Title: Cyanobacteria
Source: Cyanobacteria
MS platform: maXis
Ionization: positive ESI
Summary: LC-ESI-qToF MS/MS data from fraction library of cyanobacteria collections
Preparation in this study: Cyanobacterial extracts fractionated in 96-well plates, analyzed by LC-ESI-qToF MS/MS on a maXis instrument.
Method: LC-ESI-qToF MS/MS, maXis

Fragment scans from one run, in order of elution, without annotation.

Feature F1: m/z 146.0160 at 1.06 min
- m/z = 47.0345 | height = 6
- m/z = 89.9811 | height = 7
- m/z = 97.9684 | height = 6
- m/z = 97.9935 | height = 43
- m/z = 98.9556 | height = 6
- m/z = 103.8471 | height = 7
- m/z = 104.0072 | height = 6
- m/z = 105.9798 | height = 28
- m/z = 106.9608 | height = 7
- m/z = 106.9995 | height = 66
- m/z = 108.9925 | height = 12
- m/z = 113.9882 | height = 12
- m/z = 114.0052 | height = 7
- m/z = 114.9860 | height = 91
- m/z = 115.9871 | height = 14
- m/z = 116.0042 | height = 100
- m/z = 116.9095 | height = 12
- m/z = 117.0081 | height = 7
- m/z = 123.9910 | height = 46
- m/z = 125.9873 | height = 7
- m/z = 133.9568 | height = 8
- m/z = 134.9185 | height = 23
- m/z = 134.9789 | height = 18
- m/z = 136.9772 | height = 7

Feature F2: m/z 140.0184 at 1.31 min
- m/z = 51.0203 | height = 5
- m/z = 59.9044 | height = 5
- m/z = 89.9734 | height = 6
- m/z = 96.9622 | height = 6
- m/z = 97.9670 | height = 6
- m/z = 97.9934 | height = 28
- m/z = 98.9927 | height = 11
- m/z = 99.9938 | height = 13
- m/z = 100.0155 | height = 5
- m/z = 100.9891 | height = 5
- m/z = 106.9994 | height = 79
- m/z = 107.9976 | height = 16
- m/z = 110.0094 | height = 8
- m/z = 110.9950 | height = 4
- m/z = 116.0038 | height = 100
- m/z = 116.9616 | height = 5
- m/z = 117.0011 | height = 12
- m/z = 121.0418 | height = 5
- m/z = 121.9720 | height = 5
- m/z = 125.0090 | height = 19
- m/z = 126.0052 | height = 6
- m/z = 127.0122 | height = 6
- m/z = 128.0123 | height = 6
- m/z = 130.9971 | height = 6
- m/z = 131.9921 | height = 5
- m/z = 137.9944 | height = 6
- m/z = 138.0227 | height = 6

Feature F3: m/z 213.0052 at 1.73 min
- m/z = 98.9775 | height = 9
- m/z = 106.9999 | height = 25
- m/z = 107.9864 | height = 9
- m/z = 108.9926 | height = 9
- m/z = 116.0041 | height = 38
- m/z = 125.0109 | height = 8
- m/z = 125.9849 | height = 12
- m/z = 131.0795 | height = 7
- m/z = 134.9775 | height = 14
- m/z = 135.0530 | height = 19
- m/z = 136.9563 | height = 9
- m/z = 137.0011 | height = 44
- m/z = 137.0215 | height = 8
- m/z = 138.0036 | height = 8
- m/z = 138.0578 | height = 8
- m/z = 143.1644 | height = 7
- m/z = 143.9977 | height = 13
- m/z = 146.0064 | height = 100
- m/z = 152.9890 | height = 8
- m/z = 166.9544 | height = 7
- m/z = 168.0671 | height = 8
- m/z = 169.1318 | height = 12
- m/z = 169.9740 | height = 8
- m/z = 176.0102 | height = 14
- m/z = 194.9489 | height = 7
- m/z = 194.9821 | height = 7
- m/z = 197.0273 | height = 7
- m/z = 211.1028 | height = 10

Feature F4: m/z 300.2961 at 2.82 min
- m/z = 109.1020 | height = 60
- m/z = 113.9652 | height = 61
- m/z = 119.0126 | height = 49
- m/z = 135.0605 | height = 57
- m/z = 140.1438 | height = 82
- m/z = 150.9520 | height = 66
- m/z = 177.1288 | height = 52
- m/z = 180.9808 | height = 50
- m/z = 203.1051 | height = 56
- m/z = 211.0675 | height = 51
- m/z = 221.1198 | height = 51
- m/z = 223.0958 | height = 100
- m/z = 225.0799 | height = 63
- m/z = 229.0766 | height = 97
- m/z = 231.1091 | height = 78
- m/z = 233.0646 | height = 51
- m/z = 235.1621 | height = 49
- m/z = 238.1046 | height = 55
- m/z = 257.2487 | height = 97
- m/z = 261.0657 | height = 50
- m/z = 263.7447 | height = 65
- m/z = 264.7378 | height = 51
- m/z = 281.0089 | height = 73
- m/z = 290.0987 | height = 69
- m/z = 291.7654 | height = 50
- m/z = 292.0000 | height = 58
- m/z = 294.1088 | height = 70
- m/z = 298.3080 | height = 50

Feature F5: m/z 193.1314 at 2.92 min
- m/z = 57.8992 | height = 61
- m/z = 95.0476 | height = 54
- m/z = 106.0326 | height = 58
- m/z = 109.0652 | height = 50
- m/z = 110.9765 | height = 46
- m/z = 116.0007 | height = 50
- m/z = 121.0619 | height = 100
- m/z = 123.0781 | height = 76
- m/z = 125.0065 | height = 50
- m/z = 126.0544 | height = 54
- m/z = 129.0701 | height = 80
- m/z = 131.0863 | height = 48
- m/z = 133.0234 | height = 50
- m/z = 134.0468 | height = 93
- m/z = 134.9446 | height = 49
- m/z = 138.0251 | height = 52
- m/z = 143.9752 | height = 81
- m/z = 147.0311 | height = 56
- m/z = 152.0392 | height = 53
- m/z = 153.0729 | height = 51
- m/z = 155.0456 | height = 50
- m/z = 157.0390 | height = 48
- m/z = 158.1508 | height = 51
- m/z = 163.0459 | height = 59
- m/z = 172.0560 | height = 48
- m/z = 175.0613 | height = 47
- m/z = 177.0913 | height = 50
- m/z = 184.0575 | height = 48

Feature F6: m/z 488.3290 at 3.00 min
- m/z = 74.9257 | height = 16
- m/z = 121.0619 | height = 20
- m/z = 146.0987 | height = 16
- m/z = 149.8754 | height = 17
- m/z = 161.1330 | height = 18
- m/z = 164.0436 | height = 18
- m/z = 174.1140 | height = 18
- m/z = 188.1052 | height = 20
- m/z = 221.1142 | height = 17
- m/z = 226.1706 | height = 18
- m/z = 251.1219 | height = 60
- m/z = 252.1710 | height = 17
- m/z = 255.1408 | height = 18
- m/z = 263.1230 | height = 30
- m/z = 287.1128 | height = 18
- m/z = 287.1364 | height = 17
- m/z = 312.2675 | height = 20
- m/z = 319.2375 | height = 16
- m/z = 320.0701 | height = 16
- m/z = 323.2113 | height = 18
- m/z = 348.0946 | height = 17
- m/z = 386.0663 | height = 17
- m/z = 409.1032 | height = 17
- m/z = 411.0174 | height = 17
- m/z = 413.2666 | height = 48
- m/z = 428.2118 | height = 19
- m/z = 470.2797 | height = 100
- m/z = 471.2972 | height = 22

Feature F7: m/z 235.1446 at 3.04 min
- m/z = 96.0596 | height = 21
- m/z = 116.9527 | height = 18
- m/z = 127.0804 | height = 20
- m/z = 131.0322 | height = 18
- m/z = 137.0268 | height = 30
- m/z = 142.0219 | height = 19
- m/z = 145.0955 | height = 20
- m/z = 147.1185 | height = 19
- m/z = 156.0337 | height = 22
- m/z = 161.0973 | height = 21
- m/z = 162.0646 | height = 20
- m/z = 166.0512 | height = 18
- m/z = 166.0923 | height = 18
- m/z = 188.0486 | height = 18
- m/z = 191.1083 | height = 19
- m/z = 193.0216 | height = 19
- m/z = 194.0783 | height = 19
- m/z = 196.0907 | height = 24
- m/z = 197.0757 | height = 19
- m/z = 203.0431 | height = 18
- m/z = 204.0396 | height = 18
- m/z = 205.1453 | height = 21
- m/z = 206.1087 | height = 19
- m/z = 210.0819 | height = 20
- m/z = 219.0984 | height = 19
- m/z = 219.1382 | height = 18
- m/z = 219.9388 | height = 19
- m/z = 233.1158 | height = 100

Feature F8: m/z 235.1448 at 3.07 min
- m/z = 105.0679 | height = 11
- m/z = 124.0541 | height = 12
- m/z = 129.1300 | height = 11
- m/z = 131.0389 | height = 12
- m/z = 132.1301 | height = 10
- m/z = 137.0592 | height = 10
- m/z = 145.1049 | height = 10
- m/z = 147.0822 | height = 10
- m/z = 151.0768 | height = 10
- m/z = 152.0225 | height = 11
- m/z = 162.0593 | height = 10
- m/z = 163.0774 | height = 10
- m/z = 163.1134 | height = 12
- m/z = 167.0167 | height = 11
- m/z = 168.0780 | height = 11
- m/z = 173.1337 | height = 10
- m/z = 176.0790 | height = 11
- m/z = 176.9845 | height = 10
- m/z = 191.1531 | height = 10
- m/z = 195.1358 | height = 10
- m/z = 196.1713 | height = 11
- m/z = 203.1037 | height = 10
- m/z = 205.1040 | height = 13
- m/z = 215.1453 | height = 11
- m/z = 219.1099 | height = 10
- m/z = 221.0940 | height = 10
- m/z = 233.1149 | height = 100
- m/z = 233.1518 | height = 17

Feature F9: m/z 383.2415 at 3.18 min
- m/z = 162.9796 | height = 5
- m/z = 203.1038 | height = 100
- m/z = 204.1055 | height = 14
- m/z = 221.1141 | height = 15
- m/z = 381.1884 | height = 6

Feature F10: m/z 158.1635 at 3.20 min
- m/z = 97.9701 | height = 54
- m/z = 97.9958 | height = 57
- m/z = 102.0097 | height = 63
- m/z = 102.0895 | height = 100
- m/z = 107.0060 | height = 67
- m/z = 111.0329 | height = 60
- m/z = 116.0048 | height = 47
- m/z = 122.9962 | height = 43
- m/z = 129.1542 | height = 51
- m/z = 133.0782 | height = 49
- m/z = 134.9744 | height = 43
- m/z = 138.9523 | height = 46
- m/z = 143.0213 | height = 42
- m/z = 146.0479 | height = 61

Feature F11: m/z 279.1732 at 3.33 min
- m/z = 101.0022 | height = 13
- m/z = 107.0823 | height = 6
- m/z = 112.0776 | height = 6
- m/z = 119.0925 | height = 7
- m/z = 123.1177 | height = 5
- m/z = 133.0921 | height = 6
- m/z = 145.0252 | height = 5
- m/z = 149.9141 | height = 6
- m/z = 159.1080 | height = 7
- m/z = 169.0747 | height = 7
- m/z = 171.1642 | height = 6
- m/z = 174.1111 | height = 6
- m/z = 184.9195 | height = 6
- m/z = 191.0697 | height = 6
- m/z = 202.1299 | height = 6
- m/z = 203.1029 | height = 100
- m/z = 204.1023 | height = 11
- m/z = 217.1563 | height = 6
- m/z = 221.1157 | height = 11
- m/z = 221.9521 | height = 6
- m/z = 226.0924 | height = 6
- m/z = 229.0827 | height = 6
- m/z = 236.0874 | height = 6
- m/z = 237.0240 | height = 6
- m/z = 250.1583 | height = 6
- m/z = 255.2485 | height = 6
- m/z = 277.1363 | height = 10
- m/z = 277.1777 | height = 7

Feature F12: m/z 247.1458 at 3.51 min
- m/z = 97.0704 | height = 5
- m/z = 120.0330 | height = 6
- m/z = 123.0418 | height = 6
- m/z = 137.0582 | height = 24
- m/z = 149.0619 | height = 10
- m/z = 151.0745 | height = 18
- m/z = 152.9909 | height = 6
- m/z = 163.0742 | height = 5
- m/z = 165.0863 | height = 6
- m/z = 166.9618 | height = 5
- m/z = 168.9194 | height = 8
- m/z = 177.0930 | height = 7
- m/z = 178.0995 | height = 9
- m/z = 179.0676 | height = 8
- m/z = 179.1048 | height = 7
- m/z = 182.9795 | height = 5
- m/z = 191.1052 | height = 25
- m/z = 192.1282 | height = 5
- m/z = 193.1229 | height = 82
- m/z = 194.1240 | height = 6
- m/z = 204.1060 | height = 9
- m/z = 205.0781 | height = 6
- m/z = 205.1200 | height = 30
- m/z = 206.1299 | height = 9
- m/z = 207.1384 | height = 100
- m/z = 208.1454 | height = 13
- m/z = 212.0649 | height = 6
- m/z = 245.1469 | height = 8

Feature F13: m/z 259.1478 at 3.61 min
- m/z = 111.1170 | height = 66
- m/z = 123.1143 | height = 48
- m/z = 134.9566 | height = 100
- m/z = 160.0486 | height = 49
- m/z = 161.0320 | height = 45
- m/z = 162.9767 | height = 53
- m/z = 171.0682 | height = 61
- m/z = 175.0107 | height = 50
- m/z = 179.9661 | height = 87
- m/z = 181.1238 | height = 75
- m/z = 185.1500 | height = 59
- m/z = 197.9761 | height = 82
- m/z = 201.0904 | height = 50
- m/z = 201.1327 | height = 45
- m/z = 204.0588 | height = 45
- m/z = 212.0617 | height = 45
- m/z = 212.9581 | height = 56
- m/z = 213.0860 | height = 52
- m/z = 213.1237 | height = 45
- m/z = 219.1039 | height = 56
- m/z = 224.1013 | height = 47
- m/z = 226.0988 | height = 48
- m/z = 235.0951 | height = 55
- m/z = 240.9956 | height = 51
- m/z = 246.0805 | height = 56
- m/z = 250.2942 | height = 56
- m/z = 257.1620 | height = 65
- m/z = 257.1922 | height = 61

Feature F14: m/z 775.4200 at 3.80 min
- m/z = 91.0512 | height = 8
- m/z = 195.0967 | height = 7
- m/z = 204.1473 | height = 6
- m/z = 247.1278 | height = 6
- m/z = 303.1222 | height = 7
- m/z = 316.1945 | height = 6
- m/z = 345.1634 | height = 6
- m/z = 357.1763 | height = 6
- m/z = 361.2517 | height = 7
- m/z = 410.8447 | height = 7
- m/z = 421.1830 | height = 6
- m/z = 422.1884 | height = 6
- m/z = 429.2798 | height = 7
- m/z = 429.9898 | height = 8
- m/z = 433.1273 | height = 7
- m/z = 434.2794 | height = 6
- m/z = 436.9086 | height = 10
- m/z = 437.0667 | height = 6
- m/z = 437.1925 | height = 100
- m/z = 438.2014 | height = 35
- m/z = 439.1990 | height = 14
- m/z = 441.3022 | height = 8
- m/z = 453.1705 | height = 14
- m/z = 539.2538 | height = 7
- m/z = 567.2819 | height = 7
- m/z = 583.2767 | height = 9
- m/z = 596.2775 | height = 6
- m/z = 644.3676 | height = 8

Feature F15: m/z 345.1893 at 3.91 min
- m/z = 122.1067 | height = 62
- m/z = 134.9777 | height = 51
- m/z = 135.0397 | height = 58
- m/z = 161.0964 | height = 55
- m/z = 177.0467 | height = 51
- m/z = 203.1873 | height = 58
- m/z = 209.1076 | height = 63
- m/z = 212.0012 | height = 55
- m/z = 221.0672 | height = 59
- m/z = 253.0539 | height = 50
- m/z = 263.1635 | height = 50
- m/z = 265.1403 | height = 75
- m/z = 269.1043 | height = 50
- m/z = 271.3092 | height = 65
- m/z = 276.0363 | height = 53
- m/z = 285.0230 | height = 55
- m/z = 288.1191 | height = 61
- m/z = 289.9055 | height = 74
- m/z = 295.1643 | height = 53
- m/z = 299.0646 | height = 54
- m/z = 299.2367 | height = 55
- m/z = 303.1582 | height = 50
- m/z = 306.1476 | height = 53
- m/z = 318.2716 | height = 50
- m/z = 326.6590 | height = 53
- m/z = 327.1663 | height = 59
- m/z = 343.1385 | height = 100
- m/z = 343.1935 | height = 95

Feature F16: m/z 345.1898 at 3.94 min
- m/z = 54.9767 | height = 60
- m/z = 121.0992 | height = 60
- m/z = 123.1183 | height = 58
- m/z = 135.0352 | height = 61
- m/z = 137.0197 | height = 69
- m/z = 148.0530 | height = 73
- m/z = 158.9607 | height = 58
- m/z = 161.1410 | height = 61
- m/z = 164.1129 | height = 60
- m/z = 170.8189 | height = 69
- m/z = 180.9796 | height = 64
- m/z = 191.1033 | height = 68
- m/z = 205.0827 | height = 87
- m/z = 247.9328 | height = 64
- m/z = 255.1765 | height = 67
- m/z = 265.1455 | height = 65
- m/z = 265.2078 | height = 81
- m/z = 268.9055 | height = 65
- m/z = 283.3560 | height = 63
- m/z = 309.3039 | height = 77
- m/z = 314.0716 | height = 73
- m/z = 314.1669 | height = 61
- m/z = 315.1553 | height = 62
- m/z = 320.1957 | height = 58
- m/z = 329.0665 | height = 63
- m/z = 343.1259 | height = 64
- m/z = 343.1582 | height = 73
- m/z = 343.1929 | height = 100

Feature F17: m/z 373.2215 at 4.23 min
- m/z = 123.0427 | height = 64
- m/z = 125.0598 | height = 63
- m/z = 137.0611 | height = 96
- m/z = 139.0017 | height = 73
- m/z = 161.0924 | height = 71
- m/z = 176.9879 | height = 81
- m/z = 177.0885 | height = 64
- m/z = 197.0831 | height = 70
- m/z = 205.1459 | height = 86
- m/z = 206.0248 | height = 85
- m/z = 217.1516 | height = 64
- m/z = 219.0973 | height = 79
- m/z = 223.1308 | height = 77
- m/z = 237.1222 | height = 66
- m/z = 237.9135 | height = 66
- m/z = 253.0784 | height = 66
- m/z = 262.0884 | height = 71
- m/z = 273.0189 | height = 64
- m/z = 287.1602 | height = 100
- m/z = 300.6938 | height = 88
- m/z = 317.1993 | height = 66
- m/z = 338.2108 | height = 63
- m/z = 342.2261 | height = 92
- m/z = 343.1844 | height = 71
- m/z = 349.2238 | height = 74
- m/z = 351.1082 | height = 78
- m/z = 353.9892 | height = 77
- m/z = 371.1879 | height = 86

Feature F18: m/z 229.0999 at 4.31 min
- m/z = 101.0171 | height = 16
- m/z = 105.0333 | height = 27
- m/z = 106.0384 | height = 26
- m/z = 110.1016 | height = 20
- m/z = 111.0454 | height = 20
- m/z = 136.9761 | height = 18
- m/z = 137.0283 | height = 17
- m/z = 145.0658 | height = 16
- m/z = 145.1018 | height = 19
- m/z = 145.9257 | height = 18
- m/z = 151.0387 | height = 100
- m/z = 152.0426 | height = 45
- m/z = 153.0442 | height = 27
- m/z = 158.9799 | height = 18
- m/z = 163.9376 | height = 20
- m/z = 166.9875 | height = 25
- m/z = 185.1320 | height = 17
- m/z = 188.0447 | height = 17
- m/z = 190.9321 | height = 16
- m/z = 195.0403 | height = 17
- m/z = 210.0748 | height = 20
- m/z = 211.1030 | height = 20
- m/z = 213.0767 | height = 19
- m/z = 216.1115 | height = 25
- m/z = 218.0761 | height = 23
- m/z = 218.1114 | height = 21
- m/z = 224.1573 | height = 18
- m/z = 227.1348 | height = 16

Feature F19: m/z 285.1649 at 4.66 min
- m/z = 113.0596 | height = 56
- m/z = 119.0836 | height = 57
- m/z = 131.9125 | height = 54
- m/z = 149.0967 | height = 56
- m/z = 161.0951 | height = 57
- m/z = 163.9875 | height = 53
- m/z = 173.9302 | height = 54
- m/z = 180.9978 | height = 56
- m/z = 200.0700 | height = 65
- m/z = 203.1046 | height = 51
- m/z = 204.0872 | height = 67
- m/z = 205.1091 | height = 62
- m/z = 205.1404 | height = 54
- m/z = 207.0632 | height = 64
- m/z = 207.0947 | height = 54
- m/z = 207.1778 | height = 54
- m/z = 219.1388 | height = 60
- m/z = 229.0996 | height = 72
- m/z = 232.2112 | height = 51
- m/z = 232.9578 | height = 100
- m/z = 233.2191 | height = 66
- m/z = 237.1163 | height = 60
- m/z = 239.1524 | height = 56
- m/z = 243.1384 | height = 51
- m/z = 249.1461 | height = 51
- m/z = 262.0210 | height = 52
- m/z = 267.2332 | height = 64
- m/z = 283.1307 | height = 62

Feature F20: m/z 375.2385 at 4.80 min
- m/z = 95.0470 | height = 49
- m/z = 101.0048 | height = 100
- m/z = 123.1172 | height = 52
- m/z = 124.9479 | height = 61
- m/z = 125.0525 | height = 50
- m/z = 133.8824 | height = 50
- m/z = 137.0604 | height = 51
- m/z = 141.0569 | height = 48
- m/z = 145.1060 | height = 63
- m/z = 146.0690 | height = 48
- m/z = 149.1333 | height = 52
- m/z = 152.0727 | height = 53
- m/z = 161.0941 | height = 54
- m/z = 186.1413 | height = 57
- m/z = 214.9226 | height = 51
- m/z = 277.1534 | height = 61
- m/z = 281.2001 | height = 58
- m/z = 285.1858 | height = 49
- m/z = 289.1785 | height = 50
- m/z = 305.2301 | height = 56
- m/z = 329.6739 | height = 50
- m/z = 336.0934 | height = 49
- m/z = 337.1340 | height = 49
- m/z = 341.2316 | height = 51
- m/z = 348.1073 | height = 48
- m/z = 353.0931 | height = 49
- m/z = 372.9614 | height = 50
- m/z = 373.1869 | height = 66

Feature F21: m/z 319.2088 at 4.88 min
- m/z = 95.0880 | height = 17
- m/z = 103.9645 | height = 19
- m/z = 105.0673 | height = 17
- m/z = 123.1157 | height = 20
- m/z = 140.0428 | height = 21
- m/z = 143.1544 | height = 17
- m/z = 162.9717 | height = 29
- m/z = 163.0708 | height = 19
- m/z = 166.0218 | height = 18
- m/z = 182.9839 | height = 20
- m/z = 187.1096 | height = 22
- m/z = 205.0772 | height = 19
- m/z = 205.1550 | height = 18
- m/z = 211.0391 | height = 19
- m/z = 218.9820 | height = 21
- m/z = 240.9917 | height = 50
- m/z = 255.1400 | height = 21
- m/z = 256.1327 | height = 23
- m/z = 258.9958 | height = 20
- m/z = 259.9754 | height = 18
- m/z = 261.1254 | height = 21
- m/z = 268.0951 | height = 20
- m/z = 270.0342 | height = 21
- m/z = 287.1614 | height = 100
- m/z = 288.1658 | height = 33
- m/z = 291.0198 | height = 19
- m/z = 302.1947 | height = 19
- m/z = 317.2071 | height = 39

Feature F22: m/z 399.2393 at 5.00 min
- m/z = 132.9884 | height = 63
- m/z = 163.0732 | height = 51
- m/z = 171.0778 | height = 52
- m/z = 175.8138 | height = 59
- m/z = 177.0562 | height = 52
- m/z = 177.1250 | height = 51
- m/z = 187.1339 | height = 70
- m/z = 195.1372 | height = 62
- m/z = 196.0641 | height = 59
- m/z = 220.9298 | height = 55
- m/z = 241.0510 | height = 61
- m/z = 251.1564 | height = 49
- m/z = 287.1594 | height = 78
- m/z = 295.1112 | height = 51
- m/z = 308.1442 | height = 53
- m/z = 310.8506 | height = 64
- m/z = 313.1732 | height = 100
- m/z = 315.1036 | height = 55
- m/z = 319.1838 | height = 62
- m/z = 322.9985 | height = 61
- m/z = 337.0907 | height = 56
- m/z = 351.1743 | height = 53
- m/z = 354.8798 | height = 52
- m/z = 360.8393 | height = 56
- m/z = 366.2007 | height = 56
- m/z = 396.2824 | height = 62
- m/z = 397.2396 | height = 63
- m/z = 397.3108 | height = 51

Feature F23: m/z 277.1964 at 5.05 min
- m/z = 76.0597 | height = 7
- m/z = 82.9756 | height = 6
- m/z = 123.0755 | height = 6
- m/z = 131.0790 | height = 6
- m/z = 135.1175 | height = 5
- m/z = 137.1329 | height = 6
- m/z = 141.0903 | height = 5
- m/z = 144.1060 | height = 5
- m/z = 162.9665 | height = 7
- m/z = 165.0513 | height = 5
- m/z = 177.2178 | height = 5
- m/z = 180.9810 | height = 5
- m/z = 189.1204 | height = 8
- m/z = 191.0986 | height = 7
- m/z = 191.1346 | height = 5
- m/z = 195.0567 | height = 7
- m/z = 195.0984 | height = 100
- m/z = 196.1012 | height = 20
- m/z = 196.9904 | height = 5
- m/z = 198.0784 | height = 7
- m/z = 203.0982 | height = 5
- m/z = 209.1151 | height = 6
- m/z = 215.1438 | height = 6
- m/z = 216.9457 | height = 6
- m/z = 223.1480 | height = 6
- m/z = 238.1247 | height = 6
- m/z = 256.9039 | height = 6
- m/z = 275.1631 | height = 7

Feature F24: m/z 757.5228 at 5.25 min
- m/z = 135.0550 | height = 77
- m/z = 154.0723 | height = 64
- m/z = 163.0731 | height = 64
- m/z = 165.1279 | height = 67
- m/z = 189.0116 | height = 74
- m/z = 207.1425 | height = 86
- m/z = 209.1610 | height = 68
- m/z = 212.0896 | height = 70
- m/z = 270.9831 | height = 67
- m/z = 277.2234 | height = 62
- m/z = 295.1248 | height = 62
- m/z = 331.2010 | height = 81
- m/z = 365.2091 | height = 87
- m/z = 375.2203 | height = 65
- m/z = 391.2039 | height = 77
- m/z = 446.2692 | height = 100
- m/z = 449.1494 | height = 72
- m/z = 489.2301 | height = 77
- m/z = 501.2630 | height = 71
- m/z = 536.4257 | height = 64
- m/z = 551.0805 | height = 75
- m/z = 665.8325 | height = 65
- m/z = 672.0091 | height = 68
- m/z = 680.8962 | height = 68
- m/z = 688.7662 | height = 64
- m/z = 707.7068 | height = 67
- m/z = 754.4233 | height = 77
- m/z = 755.1176 | height = 80

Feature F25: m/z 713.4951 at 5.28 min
- m/z = 107.9693 | height = 69
- m/z = 161.1247 | height = 63
- m/z = 226.9484 | height = 89
- m/z = 243.9424 | height = 73
- m/z = 248.1347 | height = 58
- m/z = 271.0880 | height = 70
- m/z = 288.9286 | height = 60
- m/z = 292.0627 | height = 72
- m/z = 298.1205 | height = 67
- m/z = 343.1834 | height = 63
- m/z = 359.1816 | height = 59
- m/z = 365.1998 | height = 73
- m/z = 365.2455 | height = 62
- m/z = 376.1617 | height = 82
- m/z = 389.2306 | height = 100
- m/z = 398.2101 | height = 73
- m/z = 418.8475 | height = 63
- m/z = 439.2469 | height = 63
- m/z = 471.4011 | height = 65
- m/z = 507.0991 | height = 63
- m/z = 528.4952 | height = 62
- m/z = 577.3572 | height = 65
- m/z = 580.6519 | height = 70
- m/z = 590.3212 | height = 62
- m/z = 657.5601 | height = 63
- m/z = 701.9376 | height = 69
- m/z = 710.4122 | height = 60
- m/z = 711.3671 | height = 78

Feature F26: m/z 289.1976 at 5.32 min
- m/z = 101.0050 | height = 59
- m/z = 111.0767 | height = 62
- m/z = 119.0879 | height = 68
- m/z = 123.1196 | height = 64
- m/z = 129.0658 | height = 70
- m/z = 151.0832 | height = 77
- m/z = 160.1355 | height = 72
- m/z = 163.1139 | height = 80
- m/z = 173.0645 | height = 81
- m/z = 180.0773 | height = 69
- m/z = 189.0226 | height = 66
- m/z = 194.1100 | height = 61
- m/z = 201.0359 | height = 66
- m/z = 202.0756 | height = 80
- m/z = 207.1026 | height = 78
- m/z = 210.0745 | height = 76
- m/z = 212.9543 | height = 72
- m/z = 216.1404 | height = 61
- m/z = 218.1140 | height = 62
- m/z = 220.9368 | height = 100
- m/z = 227.0055 | height = 65
- m/z = 229.1333 | height = 62
- m/z = 234.1187 | height = 61
- m/z = 235.1185 | height = 68
- m/z = 247.1576 | height = 64
- m/z = 254.1172 | height = 64
- m/z = 255.1207 | height = 69
- m/z = 271.1307 | height = 82

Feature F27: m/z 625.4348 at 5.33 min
- m/z = 113.0571 | height = 86
- m/z = 147.0064 | height = 90
- m/z = 230.8990 | height = 84
- m/z = 263.0842 | height = 82
- m/z = 288.9166 | height = 70
- m/z = 307.0658 | height = 100
- m/z = 321.8872 | height = 76
- m/z = 363.0733 | height = 80
- m/z = 364.7475 | height = 78
- m/z = 388.2537 | height = 72
- m/z = 409.1700 | height = 80
- m/z = 444.1909 | height = 80
- m/z = 473.4645 | height = 70
- m/z = 483.2666 | height = 74
- m/z = 492.8842 | height = 84
- m/z = 495.4877 | height = 76
- m/z = 507.0679 | height = 100
- m/z = 526.8497 | height = 84
- m/z = 543.2092 | height = 90
- m/z = 545.1544 | height = 86
- m/z = 561.7133 | height = 90
- m/z = 623.2914 | height = 100

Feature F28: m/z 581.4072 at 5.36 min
- m/z = 122.8969 | height = 76
- m/z = 156.0775 | height = 74
- m/z = 163.1116 | height = 70
- m/z = 219.1324 | height = 83
- m/z = 226.9521 | height = 80
- m/z = 235.1219 | height = 78
- m/z = 251.1664 | height = 78
- m/z = 286.1552 | height = 70
- m/z = 287.1391 | height = 70
- m/z = 288.9258 | height = 76
- m/z = 305.1338 | height = 76
- m/z = 321.0991 | height = 72
- m/z = 325.2635 | height = 100
- m/z = 326.8950 | height = 83
- m/z = 347.2143 | height = 96
- m/z = 369.8972 | height = 87
- m/z = 371.1729 | height = 78
- m/z = 375.1980 | height = 78
- m/z = 401.2029 | height = 74
- m/z = 403.2065 | height = 80
- m/z = 441.1601 | height = 98
- m/z = 445.1652 | height = 80
- m/z = 501.1215 | height = 74
- m/z = 505.2151 | height = 80
- m/z = 573.2390 | height = 91
- m/z = 573.5869 | height = 80
- m/z = 578.3503 | height = 91
- m/z = 579.3030 | height = 94

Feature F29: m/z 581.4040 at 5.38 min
- m/z = 140.1181 | height = 66
- m/z = 141.0549 | height = 60
- m/z = 149.1277 | height = 60
- m/z = 153.0932 | height = 77
- m/z = 156.0673 | height = 74
- m/z = 165.1229 | height = 66
- m/z = 174.0766 | height = 95
- m/z = 199.0965 | height = 89
- m/z = 205.8986 | height = 60
- m/z = 209.1295 | height = 63
- m/z = 209.1496 | height = 60
- m/z = 215.0446 | height = 74
- m/z = 221.1488 | height = 76
- m/z = 243.1288 | height = 74
- m/z = 249.1013 | height = 60
- m/z = 257.0507 | height = 71
- m/z = 285.1390 | height = 71
- m/z = 289.1487 | height = 66
- m/z = 300.1583 | height = 68
- m/z = 338.9129 | height = 61
- m/z = 357.2345 | height = 69
- m/z = 391.2790 | height = 71
- m/z = 422.8364 | height = 90
- m/z = 495.2486 | height = 69
- m/z = 509.2527 | height = 89
- m/z = 513.2254 | height = 65
- m/z = 551.3052 | height = 69
- m/z = 579.2841 | height = 100

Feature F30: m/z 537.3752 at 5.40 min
- m/z = 136.0861 | height = 53
- m/z = 157.1106 | height = 51
- m/z = 159.0423 | height = 50
- m/z = 184.1080 | height = 52
- m/z = 186.9977 | height = 57
- m/z = 221.1184 | height = 82
- m/z = 226.9513 | height = 50
- m/z = 236.0897 | height = 50
- m/z = 242.1490 | height = 50
- m/z = 243.1224 | height = 49
- m/z = 271.1436 | height = 57
- m/z = 277.1769 | height = 51
- m/z = 290.9210 | height = 53
- m/z = 317.1663 | height = 49
- m/z = 319.2431 | height = 50
- m/z = 324.9146 | height = 58
- m/z = 330.9149 | height = 64
- m/z = 349.0901 | height = 52
- m/z = 356.2493 | height = 53
- m/z = 361.2307 | height = 71
- m/z = 363.1943 | height = 54
- m/z = 371.1720 | height = 50
- m/z = 402.9058 | height = 49
- m/z = 481.1904 | height = 51
- m/z = 499.0865 | height = 54
- m/z = 528.2891 | height = 57
- m/z = 534.8412 | height = 54
- m/z = 535.2821 | height = 100
